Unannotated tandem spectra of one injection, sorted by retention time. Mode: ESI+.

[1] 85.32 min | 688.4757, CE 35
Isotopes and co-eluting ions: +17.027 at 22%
++++ [over 50%]:
495.5052	669.6564	670.6038
+++ [20 to 50%]:
253.0449	255.2347	345.2979	359.2544	360.3190	377.1968	410.3183	421.1637	430.0764	494.3929	503.6573	515.3434	516.4263	526.6208	571.5107	572.8079	583.7029	600.2675	627.6061	628.3233	638.4495	656.5618	671.5688
++ [5 to 20%]:
269.1898	502.9943

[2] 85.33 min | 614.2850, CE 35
++++ [over 50%]:
343.3712	595.4138	596.3586
+++ [20 to 50%]:
381.3199	441.4097	442.3251	443.1695	568.9901	578.4031	579.1151
++ [5 to 20%]:
260.9346	307.2239	318.2377	341.3734	414.8469	453.4282	514.7030	515.9993	526.1721	533.4510	540.7054	541.5816	543.2169	551.3350	553.3775	567.7138	581.9993	592.4655

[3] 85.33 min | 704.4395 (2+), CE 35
++++ [over 50%]:
533.4156
+ [up to 5%]:
362.3162

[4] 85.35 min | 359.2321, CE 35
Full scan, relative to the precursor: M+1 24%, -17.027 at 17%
++++ [over 50%]:
342.2882
+++ [20 to 50%]:
300.2700	314.2512	331.3926	341.3286
++ [5 to 20%]:
193.1371	282.1413	299.2733	324.2116	330.3097	340.4065
+ [up to 5%]:
174.1078	176.1253	205.1405	233.2263	243.2741	246.2546	258.2229	259.1699	271.1548	276.2521	312.3430	316.2816

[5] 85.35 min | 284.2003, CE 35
++++ [over 50%]:
186.0453	242.1479
+++ [20 to 50%]:
148.0648	160.0177	172.0209	200.0670	214.1000	256.1806
++ [5 to 20%]:
129.9181	134.0512	136.0013	143.9884	158.1130	162.0115	171.1214	174.0601	184.1195	185.0570	188.0877	199.0743	213.1722	228.1715	255.1416	266.1745	267.1619
+ [up to 5%]:
202.2159	240.1763	282.3062

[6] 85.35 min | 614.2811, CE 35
++++ [over 50%]:
442.6924	595.4893	596.4216	597.4040
+++ [20 to 50%]:
341.3575	343.1581	359.4097	372.1906	377.2087	428.3792	454.7034	483.2818	521.2453	523.3355	552.5598	553.5610	569.4684	579.0084	599.4474	604.9389
++ [5 to 20%]:
323.3680	370.6552	381.1079	551.5866	555.1646	567.2343	568.4832	573.2936

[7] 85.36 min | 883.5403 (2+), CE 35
++++ [over 50%]:
865.5978
+++ [20 to 50%]:
270.9267	438.3073	448.0870	479.2968	531.4573	541.3635	563.8065	582.8333	667.4627	679.5692	754.6088	772.5064	787.6617	801.7852	844.2308	852.6113	854.6573	1053.7534
++ [5 to 20%]:
309.1932	417.2339	444.6709	628.4984	641.4626	684.6206	693.5051	712.6118	1422.5364

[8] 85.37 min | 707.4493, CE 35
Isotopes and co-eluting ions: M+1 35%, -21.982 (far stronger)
++++ [over 50%]:
534.7175	535.7106
+++ [20 to 50%]:
689.6176
++ [5 to 20%]:
365.2922	453.3704	479.2450	533.7704	664.1741
+ [up to 5%]:
343.2502	413.4599	429.1783	501.3839	511.6711	514.7394	521.3708	542.6761	543.6854	562.3963	576.5905	597.2824	623.8797	651.4537	661.9750	662.7266	673.3223	679.7883	688.4297	693.3228

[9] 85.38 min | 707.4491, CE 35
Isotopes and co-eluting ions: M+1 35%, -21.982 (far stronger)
++++ [over 50%]:
535.2598
+++ [20 to 50%]:
536.0939
++ [5 to 20%]:
343.3332	365.3277	465.1610	533.4374	534.3501	661.4453	680.2877	688.7807	689.8512	691.6483
+ [up to 5%]:
381.4636	389.3672	475.8172	487.4012	488.5075	516.3454	536.7474	545.7159	558.2618	600.0942	607.1269	644.8526	647.9438	650.4162	662.7401	663.6553

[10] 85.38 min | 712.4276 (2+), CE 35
++++ [over 50%]:
540.8001	541.4470
++ [5 to 20%]:
343.4813
+ [up to 5%]:
369.7013	397.0068	547.6483	560.3431	577.4380	638.1110	693.4662	694.6812	739.3364	1353.8373

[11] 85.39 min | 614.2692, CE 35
++++ [over 50%]:
595.3803	596.3899
+++ [20 to 50%]:
241.0477	264.2906	314.3615	341.3638	359.3528	371.2031	409.1751	483.5887	510.5421	539.1774	542.5850	605.8536
++ [5 to 20%]:
311.3218	353.9677	383.1723	439.3371	442.4868	458.3974	523.8630	536.3773	553.3220	554.2550	555.5915	563.3160	581.4534	585.8443

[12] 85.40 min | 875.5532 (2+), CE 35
++++ [over 50%]:
704.4113
++ [5 to 20%]:
533.4620

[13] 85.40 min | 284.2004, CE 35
++++ [over 50%]:
186.1463	242.2398
+++ [20 to 50%]:
148.0596	159.9904	172.0489	200.0748	214.1181	256.2192
++ [5 to 20%]:
129.9925	133.9858	136.0962	158.0860	162.0490	173.9375	184.0613	185.0809	187.0831	188.0389	199.1402	213.1348	228.1837	255.2243	266.2412	267.1693
+ [up to 5%]:
171.1190	176.1547	202.0923	241.2033

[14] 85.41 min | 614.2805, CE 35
++++ [over 50%]:
359.1602	443.1899	595.4897	596.4169
+++ [20 to 50%]:
307.3503	396.2858	433.4399	540.8268
++ [5 to 20%]:
237.1351	309.2219	322.9407	341.2548	342.3143	381.1680	409.4242	418.2630	426.2078	441.1348	465.4731	467.3920	481.4694	521.5003	539.2683	550.2111	567.4752	569.6312	570.4539	604.6839

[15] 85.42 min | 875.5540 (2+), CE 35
++++ [over 50%]:
704.4749
+++ [20 to 50%]:
533.3880

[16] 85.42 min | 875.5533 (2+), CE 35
++++ [over 50%]:
704.5021	857.2915
+++ [20 to 50%]:
703.8829	763.0338	781.6865	784.6591	802.0290	839.8056
++ [5 to 20%]:
312.9763	351.3758	411.5535	447.6248	459.2742	469.3349	524.7359	525.6440	541.3931	601.5419	621.4894	787.8358	799.8215	802.7106	816.9333	827.7665	830.4711	838.8748	847.6807	893.8375

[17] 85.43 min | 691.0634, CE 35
++++ [over 50%]:
672.4584
+++ [20 to 50%]:
510.8946	528.5473	587.5961	608.3605	644.8557	645.4896	647.1750	655.5069	673.6103
++ [5 to 20%]:
269.0513	348.3365	355.2019	379.4470	397.2462	417.3552	485.3636	496.4191	499.4945	512.7325	520.2548	536.4952	545.6443	558.4273	603.6653	618.2568	633.6941	666.8434

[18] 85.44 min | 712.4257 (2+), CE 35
++++ [over 50%]:
541.2468
+ [up to 5%]:
540.3175	693.6263

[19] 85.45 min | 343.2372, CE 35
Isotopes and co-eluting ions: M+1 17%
++++ [over 50%]:
284.2528
+++ [20 to 50%]:
186.0412	205.0837	243.1423	326.3034
++ [5 to 20%]:
160.1380	162.1303	171.9740	174.1206	176.1255	188.1640	193.0456	200.1104	214.0132	219.2105	228.2245	230.2008	233.1271	244.2679	245.2523	259.2767	272.2390	298.3021	308.3140	325.3081
+ [up to 5%]:
231.0687	256.2861	301.3603

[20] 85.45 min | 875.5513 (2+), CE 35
++++ [over 50%]:
704.2144	856.6430	857.6304
+++ [20 to 50%]:
533.4489	711.0307
++ [5 to 20%]:
283.1633	393.4633	419.0764	456.6146	461.4199	471.3849	473.6765	557.4515	639.2165	647.7056	687.2601	690.1709	709.3028	720.4105	746.2292	788.3015	800.2798	811.8681	814.2299	815.8110	819.3257	843.6036	1334.1010

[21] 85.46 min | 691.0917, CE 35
++++ [over 50%]:
672.4363	673.4269
+++ [20 to 50%]:
553.2131	658.5112	662.9742
++ [5 to 20%]:
265.2249	343.2876	348.3241	349.3885	376.3350	405.3309	420.4198	429.5098	448.7476	472.1623	476.4110	484.4653	493.8558	543.7109	589.5743	607.8331	617.6379	635.9191	644.9774	646.3242	647.1324	655.8849	659.9168

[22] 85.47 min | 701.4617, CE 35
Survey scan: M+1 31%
++++ [over 50%]:
383.4220
+++ [20 to 50%]:
509.4160	683.7519
++ [5 to 20%]:
284.1613	317.2543	341.3687	343.2973	359.4069	397.1874	463.2198	491.4097	529.9128	539.6056	575.7057	599.2699	641.6208	670.2811	682.6147	684.6953
+ [up to 5%]:
358.7568	441.4095	466.2319	481.3333	496.5579	500.5205	571.1942	586.6754	642.7722

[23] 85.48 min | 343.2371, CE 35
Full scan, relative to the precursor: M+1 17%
++++ [over 50%]:
284.3177
+++ [20 to 50%]:
186.0901	205.0915	243.1573	326.3693
++ [5 to 20%]:
160.1672	172.0565	174.1852	188.1381	193.1432	200.0536	219.2168	228.1730	233.2777	242.2848	244.1576	245.2536	256.2599	272.2975	298.2584	308.3569	325.3638
+ [up to 5%]:
162.1069	214.1653	231.1758	259.2065	266.2369	301.3298

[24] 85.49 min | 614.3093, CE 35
++++ [over 50%]:
595.5415	596.5563
+++ [20 to 50%]:
440.9062	443.3491
++ [5 to 20%]:
239.1738	323.1373	340.4189	342.2156	343.3796	359.2502	365.2875	380.3558	423.2454	466.1906	487.1777	501.3643	507.0264	521.2972	533.5453	536.5396	539.5651	547.4170	551.7855	567.4905	568.3152	578.5784	581.4138	597.5436

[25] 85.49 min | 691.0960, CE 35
++++ [over 50%]:
672.4496	673.5061
+++ [20 to 50%]:
519.2706	589.7267	609.3592	630.7354	631.5828
++ [5 to 20%]:
348.3362	449.3777	455.3050	463.1637	510.4157	533.6550	549.7294	562.6557	563.4122	590.4904	603.4178	605.3158	607.5531	628.7741	644.4606	645.2933	651.3751	654.2225	658.6207	660.7990	661.8062

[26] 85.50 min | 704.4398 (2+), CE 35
++++ [over 50%]:
533.4122
++ [5 to 20%]:
362.3754
+ [up to 5%]:
510.5321	686.0048	686.6230

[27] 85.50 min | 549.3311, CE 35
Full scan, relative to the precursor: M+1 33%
++++ [over 50%]:
381.3508
+++ [20 to 50%]:
357.2782	371.3533
++ [5 to 20%]:
205.1249	322.3311	331.3477	409.3348
+ [up to 5%]:
207.1057	219.2147	255.1961	259.1965	364.2971	517.5567	530.5190	531.5829

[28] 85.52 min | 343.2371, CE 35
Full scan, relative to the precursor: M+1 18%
++++ [over 50%]:
284.2551
+++ [20 to 50%]:
186.0398	200.1287	205.0672	243.1245	326.3785
++ [5 to 20%]:
160.0727	162.0889	172.0979	174.1650	176.1564	188.0998	193.0416	214.1013	219.1779	228.2419	230.1685	233.1477	244.1582	245.2029	256.2737	259.2426	272.1621	298.2945	301.3379	308.2727	325.3373
+ [up to 5%]:
231.1017

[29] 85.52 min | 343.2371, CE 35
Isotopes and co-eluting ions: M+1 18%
++++ [over 50%]:
243.0987	284.1921
+++ [20 to 50%]:
186.0631	205.0548	244.1239	245.1697	285.3286	326.2998
++ [5 to 20%]:
160.0575	161.9944	172.0181	174.1450	188.0406	193.0522	200.0877	206.0718	214.1358	219.1198	228.2165	230.1938	231.1577	233.1875	242.0355	259.2221	272.2296	298.2960	308.2218	325.3915

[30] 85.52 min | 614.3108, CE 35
++++ [over 50%]:
595.6645	596.5007
+++ [20 to 50%]:
343.3820	351.3635	407.7679	431.1911	441.9370	443.6630	453.2224	553.5314	557.1030	568.4969	586.3832	597.3033	605.0672
++ [5 to 20%]:
265.9641	281.0283	387.4723	396.4358	397.1600	427.3336	483.2079	497.2115	526.3533	551.3595	569.5435	577.3477	578.5381

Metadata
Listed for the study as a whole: Petroselinum crispum, blank sample
Mass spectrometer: LTQ-FT (Thermo Fisher Scientific)
Run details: treatment: cultivation shelf grown; cultivar: Paramount; organism: Petroselinum crispum; tissue: root
Data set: LC-MS analysis of parsley
